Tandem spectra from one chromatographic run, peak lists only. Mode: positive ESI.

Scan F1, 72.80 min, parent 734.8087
167.153 (18), 184.052 (37), 223.225 (10), 300.370 (26), 370.405 (56), 412.500 (11), 536.693 (107), 646.914 (22), 650.829 (17), 716.317 (71), 717.705 (999), 718.351 (13)

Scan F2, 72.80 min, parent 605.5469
93.070 (35), 95.085 (350), 97.101 (192), 107.085 (40), 109.101 (254), 111.117 (113), 121.101 (135), 123.117 (138), 135.117 (146), 137.132 (67), 149.132 (79), 163.148 (30), 165.164 (35), 247.242 (66), 265.252 (150), 267.268 (55), 293.284 (37), 605.550 (999)

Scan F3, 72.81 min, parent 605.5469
135.117 (117), 137.124 (71), 149.130 (99), 151.158 (87), 239.193 (101), 247.265 (223), 265.253 (999), 266.255 (161), 267.288 (302), 275.261 (70), 293.313 (283), 294.316 (118), 321.302 (233), 341.311 (217), 349.334 (81), 350.414 (173), 351.392 (88), 531.550 (157)

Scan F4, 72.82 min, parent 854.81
525.531 (11), 551.629 (191), 552.597 (609), 553.555 (596), 554.206 (18), 579.694 (244), 580.646 (825), 581.588 (999), 608.675 (30), 609.746 (46), 836.053 (14), 836.994 (41)

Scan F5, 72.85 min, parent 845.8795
522.437 (23), 537.578 (198), 576.604 (28), 579.797 (26), 605.784 (27), 771.928 (29), 785.740 (70), 786.788 (27), 787.933 (26), 789.845 (73), 791.954 (30), 792.946 (46), 809.904 (185), 811.043 (189), 812.016 (26), 813.999 (38), 827.903 (970), 828.905 (999)

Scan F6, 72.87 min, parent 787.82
184.020 (80), 534.591 (19), 577.589 (23), 687.804 (18), 689.856 (20), 703.733 (28), 713.838 (20), 727.715 (45), 729.808 (195), 730.899 (17), 731.818 (35), 737.898 (67), 745.811 (53), 751.875 (132), 755.891 (53), 769.116 (101), 769.878 (999), 770.870 (82)

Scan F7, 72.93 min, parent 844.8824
504.498 (31), 520.504 (23), 536.640 (179), 576.631 (36), 659.798 (33), 701.932 (50), 771.016 (25), 785.001 (30), 786.832 (42), 788.959 (143), 791.889 (36), 798.912 (38), 808.989 (67), 809.946 (146), 813.038 (45), 814.827 (29), 826.974 (581), 827.953 (999)

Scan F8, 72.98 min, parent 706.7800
184.186 (40), 298.302 (20), 300.284 (42), 323.324 (55), 338.398 (80), 342.425 (33), 351.401 (64), 356.442 (517), 426.501 (248), 552.661 (33), 604.911 (18), 646.848 (34), 650.885 (23), 671.784 (44), 672.875 (24), 688.300 (61), 689.025 (322), 689.862 (999)

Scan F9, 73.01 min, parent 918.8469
563.544 (123), 577.572 (183), 591.584 (686), 593.583 (28), 603.615 (157), 605.604 (696), 617.641 (505), 618.664 (22), 619.605 (999), 631.629 (249), 633.631 (87), 645.641 (289), 647.644 (62), 659.633 (129), 673.651 (25), 883.881 (22), 901.286 (56), 901.907 (311)

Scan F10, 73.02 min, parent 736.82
139.115 (10), 197.254 (11), 338.324 (11), 356.414 (108), 370.424 (13), 371.429 (39), 582.759 (15), 648.883 (15), 680.855 (63), 701.788 (12), 718.207 (60), 719.711 (999), 720.473 (14)

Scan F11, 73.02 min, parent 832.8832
95.085 (17), 97.101 (21), 109.100 (22), 123.117 (28), 124.999 (22), 130.086 (18), 184.073 (999), 239.236 (21), 243.175 (16), 267.268 (50), 282.317 (19), 284.294 (16), 295.299 (17), 323.328 (14), 476.479 (15), 548.574 (69), 758.846 (31), 814.877 (32)

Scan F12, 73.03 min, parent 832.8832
184.006 (37), 508.547 (26), 548.661 (47), 550.673 (15), 566.657 (22), 576.747 (16), 594.734 (14), 739.829 (14), 758.962 (50), 772.702 (11), 779.922 (135), 797.322 (81), 797.936 (999), 798.667 (22), 814.911 (209), 815.929 (240)

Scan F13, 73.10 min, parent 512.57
165.135 (11), 234.779 (10), 339.380 (30), 340.383 (30), 356.388 (192), 357.391 (916), 358.394 (999), 376.866 (10), 430.989 (12), 478.114 (12)

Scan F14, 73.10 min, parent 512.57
356.507 (222), 357.495 (977), 358.403 (999), 359.120 (28)

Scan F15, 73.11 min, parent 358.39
339.451 (999), 340.426 (340)

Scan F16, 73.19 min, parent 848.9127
521.631 (29), 548.951 (39), 549.560 (411), 551.517 (87), 563.513 (31), 564.731 (29), 575.603 (335), 577.560 (336), 603.589 (85), 769.965 (26), 774.031 (50), 793.899 (32), 796.000 (237), 812.994 (61), 814.001 (767), 830.332 (54), 831.104 (500), 831.964 (999)

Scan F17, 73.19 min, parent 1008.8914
95.085 (999), 109.101 (544), 123.115 (450), 135.863 (361), 145.100 (391), 149.133 (508), 168.165 (398), 203.179 (404), 575.623 (354), 653.544 (436), 658.151 (591), 659.600 (613), 665.131 (374), 670.145 (340), 687.632 (720), 709.604 (554), 764.109 (375), 812.334 (346)

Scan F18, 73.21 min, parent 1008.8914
605.565 (31), 625.578 (87), 629.568 (20), 653.567 (152), 655.594 (26), 657.626 (46), 659.634 (140), 661.651 (84), 681.584 (54), 685.650 (57), 687.677 (220), 707.632 (107), 709.654 (124), 715.709 (95), 735.673 (70), 737.660 (23), 973.888 (61), 991.904 (999)

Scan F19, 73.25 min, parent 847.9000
311.217 (60), 547.652 (53), 548.675 (81), 562.783 (48), 563.668 (49), 575.761 (63), 576.604 (114), 578.667 (65), 591.639 (91), 773.985 (63), 791.824 (75), 794.829 (51), 811.970 (80), 812.914 (681), 813.937 (47), 829.302 (149), 830.027 (535), 830.923 (999)

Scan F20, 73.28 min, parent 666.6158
369.355 (999), 370.296 (18), 576.673 (34), 647.833 (19), 648.828 (33), 649.691 (48)

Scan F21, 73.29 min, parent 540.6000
300.325 (451), 301.328 (999), 302.332 (562), 311.351 (11), 324.921 (10), 328.354 (20), 329.360 (46), 330.362 (34), 338.378 (22), 339.381 (68), 340.384 (65), 452.504 (17), 540.599 (56)

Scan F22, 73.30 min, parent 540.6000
301.370 (999), 302.330 (594), 329.398 (14), 338.412 (19), 339.392 (30)

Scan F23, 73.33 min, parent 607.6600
588.831 (12), 590.824 (22), 607.661 (999)

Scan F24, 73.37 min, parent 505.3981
109.127 (97), 137.073 (163), 267.320 (108), 271.332 (136), 277.348 (114), 281.222 (178), 291.324 (83), 296.309 (86), 305.366 (68), 323.790 (101), 351.400 (79), 375.460 (107), 447.234 (166), 459.523 (115), 461.948 (73), 487.454 (999), 488.287 (144), 496.821 (96)

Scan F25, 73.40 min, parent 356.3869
338.410 (999), 339.505 (185)

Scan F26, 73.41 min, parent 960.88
577.656 (91), 603.685 (214), 604.678 (496), 605.667 (440), 631.765 (453), 632.727 (730), 633.702 (685), 658.786 (108), 659.750 (388), 660.765 (999), 661.742 (989), 686.758 (110), 687.783 (208), 688.767 (372), 689.757 (466), 926.007 (110), 943.200 (238), 944.036 (886)

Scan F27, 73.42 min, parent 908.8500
552.584 (51), 553.562 (43), 577.635 (34), 578.655 (94), 579.635 (172), 580.600 (177), 581.608 (170), 605.668 (231), 606.660 (826), 607.637 (999), 608.653 (308), 609.637 (323), 633.718 (63), 634.685 (224), 635.675 (285), 663.707 (26), 891.096 (27), 891.966 (109)

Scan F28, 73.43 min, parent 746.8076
184.064 (80), 284.279 (115), 312.306 (33), 340.349 (140), 424.453 (27), 476.537 (26), 520.531 (40), 605.705 (117), 648.752 (74), 686.814 (36), 688.768 (28), 710.855 (54), 711.919 (170), 715.835 (44), 716.908 (62), 728.129 (69), 728.924 (588), 729.813 (999)

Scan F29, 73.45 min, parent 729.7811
421.477 (94), 432.402 (111), 463.520 (90), 477.565 (104), 491.586 (91), 505.656 (96), 519.583 (113), 533.586 (92), 547.606 (100), 561.691 (91), 589.745 (110), 603.624 (130), 617.733 (92), 631.703 (116), 645.730 (125), 659.739 (148), 673.758 (118), 711.817 (999)

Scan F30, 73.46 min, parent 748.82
167.177 (13), 184.035 (25), 211.236 (18), 356.401 (248), 364.287 (26), 426.680 (22), 510.558 (13), 548.718 (12), 594.750 (14), 688.856 (19), 690.813 (19), 702.870 (14), 713.013 (18), 713.830 (35), 714.888 (28), 730.076 (53), 731.052 (280), 731.896 (999)

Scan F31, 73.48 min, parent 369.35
95.085 (46), 109.101 (56), 123.117 (38), 135.117 (98), 147.117 (138), 149.132 (49), 161.132 (133), 175.148 (61), 189.164 (39), 203.179 (39), 215.179 (57), 233.226 (39), 243.210 (61), 257.226 (42), 259.242 (54), 273.257 (31), 287.273 (44), 369.351 (999)

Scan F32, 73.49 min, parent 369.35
135.125 (499), 147.165 (447), 149.132 (333), 161.149 (679), 175.197 (362), 201.182 (124), 203.183 (478), 215.248 (361), 217.229 (193), 233.249 (645), 243.213 (999), 245.274 (146), 247.273 (220), 257.258 (451), 259.269 (544), 273.316 (371), 287.286 (659), 313.380 (192)

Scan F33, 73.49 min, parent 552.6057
230.248 (9), 272.294 (114), 282.315 (49), 296.331 (82), 300.325 (470), 310.346 (182), 314.342 (10), 338.377 (15), 340.394 (15), 352.393 (35), 356.388 (22), 380.424 (15), 394.440 (30), 398.435 (6), 422.471 (19), 464.518 (28), 534.598 (31), 552.607 (999)

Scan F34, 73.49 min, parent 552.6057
300.995 (239), 424.672 (67), 482.715 (76), 496.516 (177), 534.700 (999), 535.684 (446)

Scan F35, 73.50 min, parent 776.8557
155.093 (18), 167.147 (12), 181.223 (13), 183.227 (16), 195.208 (15), 197.198 (16), 211.242 (16), 223.189 (10), 239.279 (12), 253.064 (11), 300.367 (20), 370.392 (44), 520.723 (12), 741.953 (10), 758.304 (48), 759.774 (999), 760.437 (19)

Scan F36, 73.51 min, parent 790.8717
296.331 (10), 506.566 (9), 520.581 (11), 534.597 (169), 535.600 (69), 536.604 (11), 538.591 (14), 539.595 (6), 562.629 (12), 772.864 (48), 773.867 (29), 774.871 (6), 790.873 (999)

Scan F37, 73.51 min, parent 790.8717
506.728 (36), 520.745 (37), 534.740 (901), 535.777 (89), 538.766 (45), 562.848 (64), 773.050 (999), 774.040 (176)

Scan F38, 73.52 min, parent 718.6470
364.437 (18), 369.342 (999), 369.960 (27), 393.429 (33), 394.483 (18), 434.456 (54), 435.504 (117), 436.517 (44), 577.604 (19), 672.867 (18), 684.734 (24), 687.880 (47), 688.830 (26), 689.846 (36), 690.941 (20), 699.896 (26), 700.777 (105), 701.648 (182)

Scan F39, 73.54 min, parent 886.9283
546.642 (22), 601.578 (24), 602.676 (43), 629.599 (19), 630.778 (24), 632.684 (19), 743.955 (23), 813.052 (19), 826.987 (27), 829.003 (34), 830.929 (97), 833.998 (25), 841.035 (26), 850.971 (76), 851.995 (187), 858.988 (28), 868.977 (545), 869.966 (999)

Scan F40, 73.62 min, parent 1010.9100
603.615 (27), 605.602 (30), 627.580 (188), 629.575 (24), 631.603 (41), 655.623 (111), 659.650 (98), 661.663 (149), 683.664 (57), 685.694 (30), 687.706 (170), 709.673 (100), 711.698 (200), 713.714 (27), 715.716 (32), 737.685 (90), 975.949 (92), 993.932 (999)

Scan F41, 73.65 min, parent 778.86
153.194 (12), 169.189 (20), 203.194 (14), 211.266 (11), 225.189 (11), 356.415 (140), 371.419 (51), 372.423 (65), 390.264 (15), 392.384 (10), 396.465 (10), 648.893 (11), 743.669 (57), 759.718 (46), 760.996 (285), 761.912 (999)

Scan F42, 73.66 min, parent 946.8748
563.510 (165), 577.519 (179), 591.553 (341), 605.582 (161), 617.596 (59), 619.605 (457), 631.664 (67), 633.594 (181), 645.606 (606), 647.613 (999), 649.604 (109), 659.625 (179), 661.638 (155), 673.640 (284), 675.623 (125), 687.654 (225), 929.183 (65), 929.935 (284)

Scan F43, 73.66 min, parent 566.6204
268.299 (23), 272.295 (25), 282.315 (999), 286.310 (39), 300.326 (62), 310.346 (10), 352.393 (16), 394.440 (19), 436.487 (178), 438.502 (15), 478.534 (59)

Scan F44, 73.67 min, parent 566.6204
160.194 (97), 272.337 (590), 286.358 (999), 328.404 (243), 437.223 (190), 510.623 (255), 520.693 (217), 522.750 (145), 548.680 (323)

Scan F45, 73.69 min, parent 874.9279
550.676 (25), 575.572 (73), 577.641 (38), 590.760 (12), 601.593 (47), 603.688 (39), 781.862 (17), 800.997 (31), 814.953 (10), 821.943 (121), 839.955 (999), 840.742 (17), 856.914 (194), 857.937 (284)

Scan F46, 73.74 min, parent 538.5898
118.122 (16), 160.169 (67), 300.326 (181), 328.357 (12), 338.378 (404), 342.373 (47), 352.394 (29), 356.388 (999), 370.404 (15), 384.420 (35), 408.456 (41), 410.472 (25), 426.466 (80), 450.503 (19), 468.512 (17), 482.529 (72), 538.586 (53)

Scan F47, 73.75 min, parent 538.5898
300.368 (999), 310.360 (21), 342.418 (275), 352.414 (67), 370.420 (76), 384.473 (319), 412.441 (57), 440.716 (12), 464.510 (13), 480.696 (30), 482.579 (277), 505.066 (14), 507.681 (13), 520.493 (37), 521.278 (36)

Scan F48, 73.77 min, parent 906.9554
551.673 (44), 577.664 (86), 578.614 (26), 579.631 (169), 604.701 (42), 605.590 (999), 606.619 (106), 607.611 (419), 633.655 (248), 635.638 (97), 661.711 (43), 663.711 (29), 824.050 (24), 841.941 (55), 854.062 (49), 872.134 (69), 889.088 (185), 889.997 (112)

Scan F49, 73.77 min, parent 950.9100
95.085 (107), 97.101 (61), 99.080 (27), 109.101 (121), 111.117 (56), 123.117 (75), 137.132 (46), 151.147 (28), 249.258 (31), 311.294 (101), 312.297 (57), 383.352 (76), 635.590 (30), 648.595 (55), 649.612 (999), 650.622 (29), 665.625 (32), 894.788 (30)

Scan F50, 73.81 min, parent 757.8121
435.477 (86), 449.451 (75), 463.504 (83), 477.509 (97), 491.544 (77), 505.546 (98), 519.661 (96), 533.586 (71), 547.704 (90), 561.506 (105), 575.632 (101), 589.682 (103), 603.621 (124), 631.764 (101), 645.678 (104), 673.767 (134), 687.818 (110), 739.848 (999)

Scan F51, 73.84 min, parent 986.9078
575.568 (18), 577.599 (37), 603.623 (364), 605.653 (28), 631.672 (445), 659.691 (566), 660.332 (14), 661.693 (15), 685.772 (34), 687.740 (999), 713.769 (43), 715.756 (178), 952.010 (21), 970.002 (372)

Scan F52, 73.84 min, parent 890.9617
91.043 (22), 95.085 (28), 97.101 (43), 102.042 (22), 105.059 (22), 106.982 (21), 109.101 (28), 123.116 (49), 141.135 (24), 158.883 (21), 217.121 (47), 222.185 (21), 492.132 (24), 591.527 (38), 788.709 (25), 872.955 (70), 873.999 (24), 890.966 (999)

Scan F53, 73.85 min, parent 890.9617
563.666 (52), 566.710 (46), 577.600 (44), 590.906 (34), 591.577 (179), 603.679 (54), 605.716 (41), 617.575 (152), 619.620 (57), 645.706 (29), 815.010 (50), 816.035 (45), 837.970 (233), 854.990 (38), 855.989 (673), 872.271 (68), 873.104 (357), 873.987 (999)

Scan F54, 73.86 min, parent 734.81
97.101 (56), 111.117 (49), 124.999 (31), 184.073 (999), 282.314 (28), 300.323 (37), 310.345 (33), 336.359 (22), 338.378 (88), 354.372 (94), 356.387 (338), 464.466 (41), 534.553 (25), 580.601 (37), 592.626 (23), 688.768 (44), 716.798 (31), 734.811 (354)

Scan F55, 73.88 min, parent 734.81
184.040 (68), 338.418 (21), 354.412 (21), 356.354 (132), 379.344 (17), 496.524 (33), 534.600 (15), 562.716 (11), 580.645 (26), 610.654 (26), 646.850 (13), 674.663 (12), 678.672 (12), 688.839 (54), 702.878 (13), 715.896 (18), 716.962 (210), 717.782 (999)

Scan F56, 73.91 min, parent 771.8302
463.481 (102), 505.682 (114), 519.591 (139), 533.612 (134), 547.651 (123), 561.653 (130), 575.768 (110), 589.703 (141), 603.679 (131), 617.732 (108), 631.823 (152), 645.725 (137), 659.772 (110), 673.867 (148), 687.854 (151), 701.825 (150), 715.818 (199), 753.921 (999)

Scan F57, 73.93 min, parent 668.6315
247.274 (16), 257.245 (21), 340.060 (40), 357.437 (56), 368.340 (22), 369.411 (999), 370.285 (27), 415.127 (18), 423.259 (20), 428.487 (16), 429.528 (21), 458.409 (17), 521.574 (19), 529.294 (17), 625.679 (18), 650.633 (65), 651.964 (51), 653.452 (14)

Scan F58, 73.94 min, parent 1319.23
664.784 (152), 666.574 (230), 680.669 (99), 681.937 (74), 692.762 (173), 694.714 (275), 708.754 (320), 709.585 (88), 721.763 (74), 736.880 (386), 1207.393 (76), 1225.617 (115), 1259.386 (176), 1260.525 (73), 1261.751 (95), 1283.562 (166), 1284.354 (68), 1301.559 (999)

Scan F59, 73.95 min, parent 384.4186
113.104 (82), 123.158 (121), 197.235 (118), 198.168 (126), 212.012 (98), 234.203 (161), 254.827 (124), 257.265 (160), 271.271 (158), 298.697 (121), 302.259 (238), 309.378 (96), 311.158 (107), 323.798 (87), 326.345 (112), 328.369 (999), 339.167 (185), 369.835 (85)

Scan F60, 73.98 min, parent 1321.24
652.693 (73), 666.735 (147), 682.942 (84), 694.800 (231), 710.451 (148), 736.936 (126), 994.737 (71), 1055.131 (73), 1067.825 (85), 1092.722 (84), 1207.536 (80), 1261.394 (96), 1263.482 (71), 1275.577 (85), 1277.355 (105), 1285.549 (247), 1292.322 (145), 1303.427 (999)

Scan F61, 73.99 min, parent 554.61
245.832 (15), 282.315 (48), 283.319 (79), 284.323 (24), 296.331 (69), 297.334 (129), 298.339 (21), 339.382 (23), 340.383 (28), 356.389 (197), 357.391 (655), 358.395 (619), 372.040 (18), 400.445 (18), 522.584 (24), 535.598 (91), 536.601 (31), 554.614 (999)

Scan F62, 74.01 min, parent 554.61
283.335 (20), 358.399 (999), 359.016 (31), 399.453 (19), 521.650 (17), 535.783 (22)

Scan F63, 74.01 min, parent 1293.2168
638.729 (199), 639.778 (134), 666.562 (200), 680.794 (273), 695.486 (203), 881.029 (116), 911.201 (145), 1040.054 (148), 1041.825 (428), 1059.713 (240), 1107.299 (137), 1121.758 (225), 1126.083 (134), 1237.220 (105), 1247.644 (169), 1257.365 (353), 1275.362 (999), 1276.281 (304)

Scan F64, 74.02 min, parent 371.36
135.160 (428), 136.122 (540), 148.146 (508), 161.136 (544), 162.142 (698), 176.190 (445), 204.225 (563), 205.195 (476), 216.173 (437), 244.256 (999), 245.233 (962), 258.269 (640), 259.263 (724), 260.327 (606), 261.289 (565), 275.321 (489), 288.306 (471), 289.289 (627)

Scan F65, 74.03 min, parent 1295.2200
631.587 (96), 638.771 (102), 666.650 (146), 692.625 (137), 694.727 (242), 1040.823 (214), 1041.934 (102), 1043.003 (189), 1043.966 (120), 1061.913 (91), 1082.897 (193), 1209.375 (118), 1232.353 (120), 1249.344 (109), 1259.417 (110), 1260.504 (294), 1277.458 (999), 1278.327 (179)

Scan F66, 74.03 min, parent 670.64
95.085 (942), 106.062 (365), 109.101 (792), 123.117 (999), 124.855 (274), 127.867 (314), 135.080 (315), 140.948 (350), 197.931 (301), 200.869 (273), 201.917 (303), 202.180 (378), 224.934 (310), 236.069 (284), 266.172 (323), 321.120 (337), 414.282 (271), 417.729 (342)

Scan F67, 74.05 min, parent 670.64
275.126 (112), 295.272 (171), 296.288 (189), 339.366 (97), 355.353 (88), 369.394 (141), 464.451 (93), 539.614 (96), 542.721 (93), 544.572 (84), 553.671 (242), 558.789 (82), 610.576 (83), 620.442 (200), 634.694 (117), 635.530 (112), 652.650 (928), 653.480 (999)

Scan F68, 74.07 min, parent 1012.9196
601.584 (155), 603.632 (66), 605.646 (65), 627.657 (84), 629.633 (294), 657.683 (165), 659.693 (39), 661.727 (177), 685.730 (96), 687.733 (191), 689.740 (221), 711.740 (205), 713.752 (423), 715.747 (206), 739.741 (134), 977.961 (182), 995.345 (164), 996.024 (999)

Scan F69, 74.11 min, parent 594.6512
272.332 (999), 282.345 (31), 300.368 (297), 310.382 (20), 338.413 (77), 339.390 (17), 352.434 (43), 356.417 (96), 394.478 (29), 436.528 (27), 538.667 (14), 550.823 (13)

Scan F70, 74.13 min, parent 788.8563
184.087 (106), 338.414 (31), 340.360 (38), 464.495 (26), 519.652 (26), 520.639 (28), 603.710 (34), 647.733 (32), 690.854 (37), 730.852 (24), 752.890 (40), 753.837 (152), 757.973 (51), 758.866 (40), 759.977 (23), 769.909 (76), 770.944 (512), 771.889 (999)

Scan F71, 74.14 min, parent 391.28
71.097 (135), 113.085 (318), 149.032 (999), 167.078 (180), 261.056 (154), 279.149 (943), 373.326 (34), 373.986 (20)

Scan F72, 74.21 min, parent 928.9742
577.747 (26), 603.728 (27), 604.743 (19), 605.636 (46), 627.550 (45), 629.638 (68), 646.718 (18), 655.723 (25), 869.214 (19), 871.152 (20), 873.027 (58), 876.094 (21), 883.050 (18), 893.245 (52), 894.144 (119), 910.084 (45), 911.096 (378), 912.069 (999)

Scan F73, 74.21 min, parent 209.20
100.112 (127), 139.123 (62), 149.023 (30), 153.138 (16), 166.159 (6), 182.190 (79), 209.201 (999)

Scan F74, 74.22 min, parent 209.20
149.057 (999), 151.103 (15), 152.132 (23), 166.182 (14), 167.100 (439), 191.039 (979), 192.176 (23)

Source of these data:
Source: Homo sapiens
MS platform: LTQ Orbitrap Velos
Time: 36 h
Extract: MPLEx chloroform phase (lipids)
Treatment: icMERS-CoV infection
Material: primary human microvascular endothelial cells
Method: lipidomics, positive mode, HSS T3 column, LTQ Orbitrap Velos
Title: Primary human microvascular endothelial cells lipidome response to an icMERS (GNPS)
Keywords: omics, lipidomics, MERS-CoV
